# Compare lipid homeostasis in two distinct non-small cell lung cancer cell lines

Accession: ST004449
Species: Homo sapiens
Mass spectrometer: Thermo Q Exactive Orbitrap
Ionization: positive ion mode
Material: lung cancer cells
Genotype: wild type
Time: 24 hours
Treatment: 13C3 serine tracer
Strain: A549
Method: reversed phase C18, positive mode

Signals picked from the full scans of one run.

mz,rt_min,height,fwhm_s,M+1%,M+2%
866.5380,12.42,1.1e6,7,71,80
1518.9364,12.42,9.8e5,5,94,98
332.3306,12.42,9.1e5,314,-,-
893.5591,12.42,8.4e5,16,54,-
748.9820,12.42,7.0e5,6,95,-
688.3044,12.42,5.1e5,5,-,-
890.5409,12.42,4.6e5,5,-,-
1293.8769,12.42,4.6e5,5,-,-
778.5301,12.42,4.1e5,6,-,-
559.5165,12.43,1.0e6,6,33,-
838.5352,12.43,9.6e5,9,-,-
607.5655,12.43,6.0e5,8,-,-
712.3606,12.43,5.5e5,4,-,-
518.4485,12.43,5.4e5,35,-,-
964.9097,12.43,4.8e5,18,-,-
782.6047,12.44,1.9e6,7,51,-
591.5333,12.44,1.8e6,7,37,-
770.5056,12.44,1.7e6,3,52,-
806.5682,12.44,1.2e6,10,-,-
854.5397,12.44,8.6e5,10,58,57
653.5506,12.44,8.2e5,6,48,-
769.6354,12.44,7.9e5,3,-,-
940.6002,12.44,7.7e5,7,53,-
804.5844,12.44,7.4e5,10,-,-
895.6647,12.44,6.3e5,7,68,-
850.5719,12.44,6.3e5,6,-,-
874.5715,12.44,5.8e5,4,-,-
916.5548,12.44,5.7e5,3,-,-
708.6078,12.44,5.0e5,15,-,-
1544.0929,12.44,4.5e5,6,-,-
1138.6979,12.44,4.0e5,6,-,-
878.5847,12.46,1.8e6,7,48,-
585.5228,12.46,1.3e6,5,-,-
486.2968,12.46,5.8e5,5,-,-
687.6314,12.46,5.3e5,13,-,-
847.6889,12.46,4.7e5,8,-,-
1560.1223,12.46,4.4e5,7,-,-
237.0789,12.46,2.7e5,4,-,-
809.6499,12.47,2.0e6,13,62,81
1498.1179,12.47,9.2e5,6,83,-
1520.0982,12.47,6.7e5,4,-,-
877.7965,12.47,5.3e5,23,-,-
831.6329,12.47,5.0e5,10,-,-
769.6712,12.47,3.9e5,7,-,-
960.5897,12.47,3.7e5,4,-,-
582.5083,12.47,2.7e5,7,-,-
833.6462,12.48,1.4e6,7,-,-
804.4653,12.48,7.7e5,6,39,32
782.7229,12.48,5.4e5,25,-,-
369.3826,12.48,5.3e5,93,-,-
869.5965,12.48,4.7e5,23,-,-
874.6302,12.48,3.5e5,11,-,-
1404.0780,12.50,2.8e6,5,83,49
339.2886,12.50,2.0e6,7,24,-
480.3076,12.50,1.5e6,5,32,-
1426.0615,12.50,1.4e6,5,86,96
794.7206,12.50,1.2e6,24,-,-
848.5738,12.50,9.8e5,7,51,-
827.6626,12.50,9.2e5,10,61,39
828.5096,12.50,8.5e5,6,-,-
1448.0411,12.50,6.6e5,5,102,89
881.5588,12.50,6.4e5,11,-,-
1468.1040,12.50,5.5e5,5,-,-
684.5334,12.50,4.9e5,7,-,-
798.6259,12.50,4.5e5,6,-,-
848.7690,12.50,4.2e5,24,-,-
1472.1059,12.50,4.1e5,5,70,-
535.4713,12.50,4.1e5,14,-,-
1484.0971,12.50,3.8e5,5,-,-
804.6412,12.50,3.7e5,3,-,-
365.3017,12.50,3.6e5,11,-,-
641.3021,12.50,3.6e5,11,-,-
547.4710,12.50,3.0e5,13,-,-
436.2809,12.50,2.7e5,4,-,-
329.2417,12.50,2.6e5,4,-,-
550.6277,12.51,2.5e6,11,47,-
364.2605,12.51,2.0e6,7,18,-
821.6282,12.51,1.6e6,7,-,-
740.4972,12.51,1.3e6,6,49,-
805.5803,12.51,1.1e6,5,-,-
675.4066,12.51,9.1e5,7,64,-
819.6358,12.51,5.4e5,15,-,-
1536.1305,12.51,5.3e5,8,-,-
311.2571,12.51,3.1e5,12,-,-
227.0217,12.51,2.9e5,25,-,-
279.1584,12.51,2.8e5,11,-,-
661.3911,12.52,2.0e6,6,51,27
797.6542,12.52,1.1e6,7,60,-
1454.0932,12.52,9.6e5,5,79,58
1476.0710,12.52,5.0e5,4,-,-
706.6143,12.52,4.1e5,11,-,-
266.2837,12.52,3.0e5,7,-,-
262.9809,12.52,3.0e5,21,-,-
430.8873,12.52,2.9e5,10,-,-
802.5738,12.54,1.6e6,7,58,-
841.5673,12.54,8.2e5,16,67,-
804.5487,12.54,7.6e5,7,-,-
795.7242,12.54,7.6e5,19,-,-
715.3990,12.54,5.9e5,5,55,-
1470.1158,12.54,4.2e5,6,-,-
